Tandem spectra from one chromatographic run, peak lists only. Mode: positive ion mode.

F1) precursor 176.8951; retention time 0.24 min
m/z,height
136.933,999
118.922,954
154.943,666
172.954,319
156.975,292
138.966,266
174.987,209
120.953,104
118.088,79
102.945,61
130.951,57
148.961,50
70.065,46
91.057,42
98.060,36
134.065,34
140.920,33
160.098,32

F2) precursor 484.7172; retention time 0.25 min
m/z,height
212.853,999
174.896,365
214.848,234
304.995,206
286.986,202
244.976,159
214.964,150
226.965,143
196.879,107
285.996,107
188.032,105
308.878,98
196.953,92
158.924,77
232.976,63
326.885,61
348.781,60
314.851,59

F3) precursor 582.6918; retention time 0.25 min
m/z,height
212.851,999
174.898,883
214.852,244
286.989,206
188.031,194
330.776,160
374.902,158
386.029,147
226.961,121
176.894,117
304.998,113
292.822,109
158.921,108
270.926,99
272.862,98
384.964,91
196.878,88
272.017,80

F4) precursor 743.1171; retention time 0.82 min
m/z,height
622.029,999
122.097,168
623.030,166
105.070,126
621.963,48
558.026,31
644.015,27

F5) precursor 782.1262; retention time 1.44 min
m/z,height
144.082,999
161.107,267
622.026,233
145.086,130
162.110,27

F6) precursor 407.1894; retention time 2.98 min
m/z,height
407.190,999
349.183,303
283.063,83
239.080,47
265.088,45
175.025,44
350.194,37
259.072,36
355.090,36
84.082,35
263.073,33
255.043,32
163.038,32

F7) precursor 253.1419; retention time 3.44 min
m/z,height
136.040,999
108.046,487
120.046,375
148.039,325
146.027,308
163.052,283
147.055,200
236.087,184
223.074,177
237.073,171
253.141,168
149.047,160
161.096,157
195.100,150
162.047,147
107.050,142
80.053,135
182.069,134

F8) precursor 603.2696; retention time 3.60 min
m/z,height
415.165,999
263.082,546
245.069,346
227.061,228
416.168,169
264.082,62
433.176,47
417.169,32
281.090,32
246.075,27
228.063,21

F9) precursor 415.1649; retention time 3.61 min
m/z,height
245.071,999
263.080,753
227.060,470
209.049,136
246.072,105
264.084,75
228.067,66
415.164,61
171.035,60
281.090,37
207.052,35
189.045,34
123.043,33
265.085,31
210.056,30
247.075,28
413.213,25
153.023,24

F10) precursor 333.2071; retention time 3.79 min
m/z,height
267.102,999
225.092,569
249.092,519
221.096,305
295.097,299
268.106,200
331.209,194
207.081,189
277.085,186
253.087,173
250.097,145
173.062,132
210.071,128
107.051,106
239.108,106
271.096,105
226.092,92
211.076,90

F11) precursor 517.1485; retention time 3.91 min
m/z,height
517.146,999
333.064,176
473.172,115
496.281,90
147.047,82
329.102,76
185.134,71
134.097,70
387.193,68
119.089,68
515.337,65
200.083,63
110.062,61
329.034,61
179.073,59
311.088,59
311.141,59
133.064,55

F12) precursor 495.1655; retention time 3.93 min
m/z,height
423.123,999
413.139,316
424.126,313
395.129,200
441.130,116
459.144,108
493.277,95
442.133,83
333.066,78
252.078,70
387.098,69
405.108,69
414.141,68
396.134,65
425.137,64
385.143,62
223.073,59
259.086,56

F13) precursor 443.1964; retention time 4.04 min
m/z,height
259.087,999
277.096,923
241.076,585
278.099,158
223.065,135
260.091,120
443.194,99
302.197,89
242.073,58
185.052,57
295.111,53
203.061,43
221.068,41
237.109,38
266.177,32
97.066,30
255.119,30
281.093,29

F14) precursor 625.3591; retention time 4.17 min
m/z,height
622.029,999
623.031,218
540.006,107
468.250,68
593.334,50
477.989,47
558.016,39
475.997,27
469.257,24
393.972,23
344.174,22
455.988,20

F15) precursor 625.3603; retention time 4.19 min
m/z,height
622.029,999
623.032,249
540.007,119
477.991,47
558.016,44
468.252,44
475.997,34
593.336,32
393.969,26
455.989,26
541.012,24

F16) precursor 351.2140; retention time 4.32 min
m/z,height
333.087,999
349.119,799
334.092,288
351.218,175
335.098,99
305.094,81
319.070,66
183.118,60
177.087,55
213.078,53
211.149,46
331.105,44
332.108,40
157.102,40
277.095,37
197.129,37
179.068,37
320.086,36

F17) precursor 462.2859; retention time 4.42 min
m/z,height
462.284,999
157.102,86
119.086,69
152.058,62
223.103,58
137.061,58
131.083,55
291.118,55
190.082,54
204.104,51
151.116,50
273.102,49
123.043,47
163.111,46
292.115,46
105.070,45
153.091,44
319.134,44

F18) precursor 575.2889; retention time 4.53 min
m/z,height
287.139,999
148.078,636
140.072,623
289.157,465
572.429,402
434.207,381
536.408,322
435.215,220
573.433,188
288.148,149
141.079,140
195.142,130
392.198,118
573.303,117
573.352,115
241.177,100
572.284,100
293.212,99

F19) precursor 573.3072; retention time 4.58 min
m/z,height
255.187,999
555.297,346
573.309,269
243.187,247
256.192,184
556.302,99
148.076,97
241.171,97
389.248,84
239.155,79
225.142,67
313.122,64
244.190,60
287.141,57
494.394,50
390.253,49
305.152,44
311.142,44

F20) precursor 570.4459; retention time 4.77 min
m/z,height
570.449,999
433.197,541
432.189,420
552.436,361
244.242,221
305.126,204
539.266,186
287.116,175
265.136,168
553.439,159
371.201,156
237.113,147
251.117,145
341.162,142
181.084,141
446.208,137
267.118,132
197.081,130

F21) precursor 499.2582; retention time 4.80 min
m/z,height
305.128,999
287.117,650
269.107,470
499.258,130
323.139,126
306.131,114
273.111,99
288.118,98
251.099,66
231.094,54
253.141,43
195.100,36
257.108,34
237.111,32
267.122,28
123.040,28
307.164,28
270.111,27

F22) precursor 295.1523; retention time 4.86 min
m/z,height
279.075,999
264.050,225
280.075,99
259.069,95
239.065,32
210.077,31
295.151,31
237.112,22
265.055,21
277.089,21

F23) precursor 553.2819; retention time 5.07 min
m/z,height
553.281,999
255.187,584
387.232,505
388.238,391
432.196,363
433.198,157
267.150,112
237.112,98
418.219,98
372.206,98
538.415,93
359.236,92
551.271,90
389.238,90
418.176,72
480.259,72
268.159,71
313.113,68

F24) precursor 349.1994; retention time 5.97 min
m/z,height
349.199,999
293.139,67
235.099,55
121.103,52
95.088,27
161.131,26
205.122,24
234.823,24

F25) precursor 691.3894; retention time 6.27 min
m/z,height
691.389,999
619.333,168
620.333,55
462.256,53
506.250,38
621.338,26
534.317,25
305.142,24
154.082,22
578.299,22
307.129,22
181.091,20
311.137,19
197.119,18
319.230,17
479.255,17
152.068,17
613.350,17

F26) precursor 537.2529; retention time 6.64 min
m/z,height
537.250,999
237.110,64
510.258,52
351.178,47
163.148,43
493.218,43
97.069,42
409.227,41
252.127,39
279.160,39
123.040,36
137.057,36
535.416,35
211.101,33
163.075,33
268.133,33
209.077,31
293.174,30

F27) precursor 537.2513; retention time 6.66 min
m/z,height
537.252,999
237.109,92
123.044,85
493.214,83
509.268,71
279.126,70
293.139,69
251.125,59
267.122,59
137.058,57
211.097,55
409.219,55
535.358,54
263.120,51
197.089,50
295.156,50
177.090,47
123.083,47

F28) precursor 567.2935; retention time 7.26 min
m/z,height
567.296,999
565.248,207
523.273,91
524.270,45
137.057,43
267.121,42
197.080,40
508.290,31
495.269,31
565.337,30
305.134,26
507.250,24
123.043,23
163.071,23
157.019,21
209.081,20
237.110,19
265.108,18

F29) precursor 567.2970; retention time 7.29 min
m/z,height
567.296,999
565.247,341
551.272,104
523.267,87
123.043,87
267.123,83
193.087,68
164.082,62
209.079,58
123.083,55
187.148,55
197.079,53
565.367,51
467.248,51
549.238,49
253.107,48
341.153,47
355.212,47

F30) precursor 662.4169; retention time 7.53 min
m/z,height
662.419,999
589.359,398
590.362,148
476.274,139
462.258,94
548.333,66
222.111,59
534.316,45
377.206,34
277.154,33
263.135,32
335.193,31
477.277,31
591.360,30
549.341,29
349.214,23
449.271,20
535.318,19

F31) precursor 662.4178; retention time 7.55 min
m/z,height
662.418,999
589.358,503
476.274,193
590.361,154
462.258,96
222.111,79
548.333,70
477.279,54
534.317,53
591.361,33
335.197,32
377.209,32
277.155,28
435.250,27
349.209,24
549.338,24
605.352,23
633.424,21

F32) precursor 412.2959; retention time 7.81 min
m/z,height
376.319,999
331.215,176
313.205,130
209.081,122
295.199,114
377.326,104
409.313,94
223.097,94
237.110,83
123.041,79
410.311,75
179.071,74
121.062,64
217.157,62
195.102,59
410.217,52
121.106,49
225.078,47

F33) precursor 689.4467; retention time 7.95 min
m/z,height
689.445,999
137.059,90
603.373,86
123.040,78
329.161,70
209.081,68
295.157,65
491.295,58
490.288,58
686.369,55
604.373,54
335.182,53
311.149,47
687.371,45
253.105,45
179.103,44
385.191,44
562.341,42

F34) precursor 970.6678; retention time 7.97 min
m/z,height
970.665,999
968.630,33
555.295,27
359.231,25

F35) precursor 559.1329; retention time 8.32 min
m/z,height
559.130,999
123.041,136
237.113,107
195.100,100
223.093,95
197.081,80
557.293,74
255.121,69
295.152,67
309.163,67
281.134,62
223.065,61
557.238,54
301.211,54
196.105,49
293.184,48
221.119,47
279.117,47

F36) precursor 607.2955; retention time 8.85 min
m/z,height
607.292,999
547.269,245
548.274,103
123.043,82
137.057,69
605.428,68
181.084,62
323.148,51
337.161,51
197.079,50
209.078,49
293.139,48
223.095,45
307.147,45
193.084,45
237.108,45
267.121,41
605.357,38

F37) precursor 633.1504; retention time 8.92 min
m/z,height
633.149,999
237.110,221
329.158,211
197.081,200
123.045,170
311.146,154
295.154,111
209.085,98
137.060,95
631.326,90
195.102,89
181.086,81
631.462,75
327.143,75
255.115,74
267.118,72
211.096,69
409.223,68

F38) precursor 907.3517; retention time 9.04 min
m/z,height
907.351,999
195.099,118
235.129,92
181.086,72
137.059,65
191.073,63
295.158,57
237.109,54
471.224,52
525.291,50
223.093,48
405.194,48

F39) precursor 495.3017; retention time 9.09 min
m/z,height
495.301,999
237.108,129
123.042,120
193.085,56
177.091,49
267.120,46
295.156,45
181.086,41
235.130,41
251.092,36
293.139,36
195.100,31
277.143,30
325.167,30
493.238,29
207.100,28
179.105,25
179.066,25

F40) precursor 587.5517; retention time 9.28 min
m/z,height
587.547,999
181.083,110
209.079,85
193.085,72
197.080,72
137.056,64
311.145,62
251.126,61
123.041,54
237.109,53
223.096,42
323.146,42
195.102,40
255.123,38
327.141,35
163.075,35
253.106,35
269.136,34

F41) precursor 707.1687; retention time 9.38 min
m/z,height
707.169,999
137.060,54
123.041,50
195.100,47
329.156,47
365.195,38
200.954,38
181.084,35
251.125,34
705.393,34
705.461,31
311.149,31
197.079,30
235.132,30
323.148,29
271.111,29
295.152,28
353.163,27

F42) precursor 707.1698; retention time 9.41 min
m/z,height
707.172,999
237.110,142
123.043,103
197.080,84
191.068,82
195.101,76
211.095,72
705.369,68
165.049,63
209.079,63
363.181,62
325.159,59
137.058,58
307.156,58
369.189,57
253.108,57
251.122,54
181.082,54

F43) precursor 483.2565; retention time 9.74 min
m/z,height
237.109,999
295.151,666
123.043,593
195.099,452
179.068,444
181.085,366
481.273,344
193.083,333
483.253,310
251.126,260
481.242,247
235.133,246
223.095,242
293.137,240
137.058,224
177.092,212
353.191,204
209.080,202

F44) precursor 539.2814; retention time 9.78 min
m/z,height
237.110,999
123.043,531
295.152,377
195.098,340
537.301,325
181.082,323
539.282,319
223.096,296
293.134,276
193.085,267
251.126,261
282.279,230
197.080,229
137.055,223
351.175,203
209.079,185
537.267,178
311.151,177

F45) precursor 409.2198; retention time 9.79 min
m/z,height
237.111,999
179.068,581
223.095,410
409.223,380
123.042,321
351.185,315
238.112,241
195.101,224
179.103,222
349.160,212
295.156,202
277.141,196
193.083,166
221.116,165
407.203,163
235.133,156
137.059,144
209.074,144

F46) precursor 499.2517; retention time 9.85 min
m/z,height
237.111,999
295.152,720
123.043,642
181.084,535
197.079,501
195.101,476
179.067,400
235.132,385
499.252,384
223.096,380
311.145,346
193.084,340
309.167,338
251.128,333
137.058,319
369.189,286
253.107,252
209.081,245

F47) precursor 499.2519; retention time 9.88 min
m/z,height
123.043,999
237.109,947
181.084,636
195.102,585
197.080,525
295.154,497
235.132,469
179.070,436
193.086,340
137.059,337
251.126,318
309.169,309
223.096,304
325.162,247
311.151,244
369.189,228
267.121,226
253.107,223

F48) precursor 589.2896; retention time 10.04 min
m/z,height
587.550,999
123.044,362
137.060,310
197.081,284
181.085,242
237.110,210
295.151,207
255.120,180
209.080,173
329.157,169
195.101,142
253.106,134
311.148,133
193.085,128
253.144,116
183.064,111
251.122,102
221.116,101

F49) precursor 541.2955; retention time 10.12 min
m/z,height
237.111,999
181.085,735
195.101,649
123.043,574
295.154,561
251.125,347
353.196,326
539.286,321
541.294,319
351.178,316
209.081,305
193.084,300
311.145,264
223.094,257
293.137,250
409.221,248
238.115,246
137.058,226

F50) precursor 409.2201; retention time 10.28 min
m/z,height
237.111,999
179.069,546
409.221,435
351.178,391
123.043,332
223.095,290
195.100,229
291.160,226
295.150,220
193.084,206
407.238,196
179.105,191
407.203,183
293.136,176
349.198,162
349.166,136
238.115,127
163.074,119

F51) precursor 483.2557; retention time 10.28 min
m/z,height
237.111,999
295.153,709
123.042,596
181.084,551
195.100,450
483.256,400
235.131,348
351.176,327
193.083,310
223.095,304
481.267,295
137.059,293
481.245,290
179.068,290
209.080,289
221.116,250
353.194,246
163.077,208

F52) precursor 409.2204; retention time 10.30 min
m/z,height
237.110,999
179.068,665
409.218,348
351.177,333
223.095,275
295.151,254
123.043,246
179.106,217
209.080,202
407.207,192
235.131,191
195.098,191
221.116,172
349.201,169
193.084,149
177.089,146
349.161,145
293.137,142

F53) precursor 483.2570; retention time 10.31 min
m/z,height
237.110,999
123.043,580
295.152,496
181.085,453
195.100,377
251.127,375
179.068,350
235.132,298
481.272,263
483.263,235
353.196,216
193.084,212
209.079,209
351.181,184
223.096,180
293.135,162
238.116,158
267.120,155

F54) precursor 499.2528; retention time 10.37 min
m/z,height
237.111,999
123.043,938
195.101,793
181.084,603
295.153,595
137.059,558
251.126,467
197.081,429
179.069,410
253.105,341
497.270,323
235.131,309
223.094,304
499.254,287
311.146,279
193.085,267
369.189,242
209.080,242

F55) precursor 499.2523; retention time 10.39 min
m/z,height
237.110,999
181.085,587
123.042,582
195.100,447
137.057,404
179.071,402
235.131,380
295.152,364
497.272,303
193.085,297
251.127,289
209.080,273
309.166,265
325.166,245
177.090,233
311.146,201
121.064,195
197.080,192

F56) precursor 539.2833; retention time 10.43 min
m/z,height
237.111,999
295.151,492
195.100,446
123.044,425
251.129,415
179.070,383
181.086,347
351.179,336
537.300,321
193.085,307
293.138,301
539.276,230
197.079,227
223.097,226
282.280,201
277.142,201
235.133,186
137.058,183

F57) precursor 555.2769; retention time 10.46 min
m/z,height
123.043,999
237.111,869
181.083,708
195.100,529
295.151,508
197.078,392
309.169,387
251.127,385
553.295,380
209.081,358
311.148,349
235.130,347
193.085,318
221.114,283
369.193,273
255.121,265
253.139,256
163.075,237

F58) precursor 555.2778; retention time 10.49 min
m/z,height
237.111,999
123.043,763
295.152,627
193.084,498
181.084,443
195.099,421
197.080,407
311.149,402
251.127,385
137.059,362
179.069,353
209.080,303
235.132,302
158.965,258
253.141,242
223.096,242
307.154,239
267.122,225

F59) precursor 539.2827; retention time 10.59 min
m/z,height
237.111,999
295.154,671
181.084,505
195.102,449
123.042,423
539.283,400
251.125,327
537.268,323
193.084,294
177.090,260
209.080,249
282.280,247
137.059,242
235.132,238
221.115,238
293.177,236
197.079,230
351.180,210

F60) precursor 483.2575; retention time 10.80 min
m/z,height
237.110,999
295.153,540
123.043,481
195.100,431
181.085,352
193.084,333
483.253,283
481.246,264
251.127,261
351.179,255
209.079,240
179.069,235
137.059,228
235.131,226
223.098,224
177.090,202
353.192,165
179.105,164

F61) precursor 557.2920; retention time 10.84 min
m/z,height
237.112,999
123.043,639
181.086,538
295.153,501
195.101,480
197.078,397
311.149,388
193.086,385
137.058,314
555.295,302
226.951,297
179.069,296
267.124,289
369.187,274
121.064,269
158.965,263
209.081,253
223.096,253

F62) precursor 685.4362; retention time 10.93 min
m/z,height
685.436,999
123.043,41
237.112,38
209.079,32
137.058,30
255.123,28
369.188,28
181.084,27
226.951,24
311.147,22
197.079,22
367.173,21
323.146,21
295.153,19
683.429,19
179.069,17
195.101,16
325.164,16

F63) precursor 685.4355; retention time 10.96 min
m/z,height
685.435,999
123.044,29
237.112,29
181.085,24
197.080,18
323.146,16
137.058,16
381.192,16
369.192,16
209.080,15
255.121,15
193.085,15
226.952,14
251.127,14
295.152,13
223.098,12
195.100,11
325.163,11

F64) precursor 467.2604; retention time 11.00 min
m/z,height
237.112,999
123.043,768
295.152,698
467.260,478
235.131,421
179.068,420
195.101,415
209.079,397
465.246,375
193.085,372
221.116,310
223.094,300
181.086,300
267.123,260
137.058,253
177.089,248
277.144,242
279.158,228

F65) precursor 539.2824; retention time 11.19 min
m/z,height
282.280,999
123.042,776
295.153,748
237.110,726
181.084,499
193.086,348
537.267,343
539.284,338
195.099,318
209.080,304
281.296,301
179.068,290
251.127,284
177.087,262
137.057,259
351.179,239
200.952,238
409.221,233

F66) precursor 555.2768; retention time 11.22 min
m/z,height
181.085,999
123.043,977
237.110,898
195.099,658
295.151,634
223.094,608
553.289,492
311.148,441
137.060,433
209.080,417
251.126,401
193.085,383
158.965,365
179.069,348
555.278,344
235.133,303
197.079,276
351.177,273

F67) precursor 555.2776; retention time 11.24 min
m/z,height
123.043,999
237.111,885
181.084,644
295.152,605
251.126,579
193.085,434
195.100,428
309.166,419
158.966,411
235.132,408
137.057,375
255.123,361
226.953,353
197.081,345
209.080,312
177.090,280
179.068,276
553.289,273

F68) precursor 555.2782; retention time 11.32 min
m/z,height
237.110,999
181.085,862
123.044,858
295.153,703
195.098,689
197.080,555
553.295,542
251.125,500
158.964,472
193.086,426
253.108,409
137.059,387
311.147,373
555.275,372
221.115,367
255.123,361
226.951,348
223.096,345

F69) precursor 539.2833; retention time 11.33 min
m/z,height
282.281,999
237.110,253
299.306,214
123.043,214
283.285,187
295.152,155
195.100,138
181.083,126
281.294,116
193.083,98
251.126,91
235.132,78
537.264,77
137.059,76
197.079,71
293.138,71
179.068,70
223.095,70

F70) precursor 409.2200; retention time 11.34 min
m/z,height
237.110,999
179.068,756
409.219,521
351.179,382
123.043,323
223.094,280
407.205,274
181.085,235
193.083,222
177.088,218
295.152,180
163.076,169
209.076,163
291.156,152
277.147,142
195.100,141
221.113,136
238.118,128

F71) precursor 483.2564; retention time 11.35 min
m/z,height
237.110,999
295.152,719
123.043,621
195.101,562
181.085,530
235.131,466
179.068,384
209.080,363
293.137,332
251.126,320
481.249,312
193.085,310
483.256,282
137.059,248
353.194,226
238.115,224
223.094,220
179.105,216

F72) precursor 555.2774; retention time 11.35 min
m/z,height
237.112,999
123.043,917
295.151,883
195.100,699
181.085,673
311.147,533
223.094,529
251.127,495
158.964,489
209.080,480
193.083,434
179.067,423
197.079,415
553.293,399
293.138,393
165.053,391
137.059,376
235.132,364

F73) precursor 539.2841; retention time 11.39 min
m/z,height
282.281,999
237.111,464
251.126,347
181.085,346
123.042,332
283.284,276
537.266,266
295.153,255
195.100,253
351.182,230
281.296,205
353.195,191
253.142,186
179.068,176
209.079,170
539.286,165
299.308,161
193.085,155

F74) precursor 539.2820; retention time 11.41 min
m/z,height
282.281,999
237.110,731
181.085,482
123.041,476
295.152,430
179.069,398
209.080,336
235.130,307
299.307,296
195.101,294
251.127,270
351.179,252
539.284,238
193.085,220
223.096,211
537.266,206
137.058,203
537.297,194

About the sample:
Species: Ceratotherium simum simum
Instrument: maXis
Study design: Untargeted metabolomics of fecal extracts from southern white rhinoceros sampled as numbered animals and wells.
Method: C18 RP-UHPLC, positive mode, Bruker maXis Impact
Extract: methanol
Material: feces
Dataset: SD Zoo - TheWilds - Maxis
Keywords: Rhino, fecal
MassIVE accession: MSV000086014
